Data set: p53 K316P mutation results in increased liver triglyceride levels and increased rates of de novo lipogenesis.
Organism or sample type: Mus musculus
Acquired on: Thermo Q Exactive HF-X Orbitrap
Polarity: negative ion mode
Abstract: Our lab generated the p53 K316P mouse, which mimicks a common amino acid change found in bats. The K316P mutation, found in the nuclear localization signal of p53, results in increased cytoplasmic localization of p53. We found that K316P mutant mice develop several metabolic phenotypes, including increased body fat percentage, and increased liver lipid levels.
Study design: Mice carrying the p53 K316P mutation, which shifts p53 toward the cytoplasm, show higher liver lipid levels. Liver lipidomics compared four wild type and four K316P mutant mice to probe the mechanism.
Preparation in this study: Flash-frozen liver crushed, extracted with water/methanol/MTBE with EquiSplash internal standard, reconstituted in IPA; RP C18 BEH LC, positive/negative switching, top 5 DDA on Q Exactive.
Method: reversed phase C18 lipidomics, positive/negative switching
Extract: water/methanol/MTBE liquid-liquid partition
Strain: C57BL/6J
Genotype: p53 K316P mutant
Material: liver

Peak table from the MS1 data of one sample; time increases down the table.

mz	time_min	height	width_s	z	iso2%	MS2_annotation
878.5927	9.78	1.1e7	5	1	-	C48H84NO8P [M+HCOO]-
747.4997	9.78	7.0e6	5	-	-
1520.0708	9.80	1.1e7	5	1	-
1592.0915	9.80	7.6e6	6	1	50
870.5483	9.80	3.2e6	11	-	-
802.9917	9.82	4.2e6	8	-	-
802.5620	9.84	8.9e8	8	1	14	C43H81NO10P-
885.5516	9.84	8.9e8	6	1	16
742.5406	9.84	3.2e8	8	1	12
1560.1235	9.84	1.8e8	6	1	47
1643.1134	9.84	7.1e7	6	1	56
1772.1100	9.84	7.0e6	6	1	71
218.7196	9.84	6.5e6	11	-	-
743.4895	9.84	6.2e6	6	-	-	C40H73O10P [M-H]-
911.5679	9.84	5.6e6	9	1	-	PI 40:5, C49H85O13P [M-H]-
279.2328	9.84	4.6e6	8	-	-
864.5776	9.84	4.2e6	14	-	-
1501.1058	9.84	3.1e6	5	-	-
480.3103	9.84	2.2e6	6	-	-
1629.1088	9.84	2.2e6	9	-	-
1586.1367	9.86	3.0e7	9	1	48
1669.1255	9.86	7.7e6	6	1	51
885.0713	9.86	4.5e6	5	-	-
742.1769	9.86	1.8e6	8	-	-
738.5090	9.90	4.7e8	6	1	12
1496.0703	9.90	6.5e7	6	1	46
1522.0856	9.90	5.8e7	6	1	46
1625.0662	9.90	5.0e6	5	1	-
303.2329	9.90	4.2e6	6	-	-
1651.0785	9.90	3.7e6	6	1	-
764.5245	9.92	4.5e8	6	1	13
747.5198	9.92	7.8e7	6	1	12	PG 34:1, C40H77O10P [M-H]-
1504.0389	9.92	3.4e7	5	1	44
1478.0235	9.92	1.8e7	5	1	47
1530.0538	9.92	1.8e7	5	1	57
806.4965	9.92	3.7e6	5	1	-
688.4925	9.92	2.7e6	5	-	-
1548.0998	9.94	1.1e7	11	1	47
832.5120	9.94	4.7e6	8	1	-	C44H76NNaO10P-
698.5586	9.94	3.5e6	5	-	-
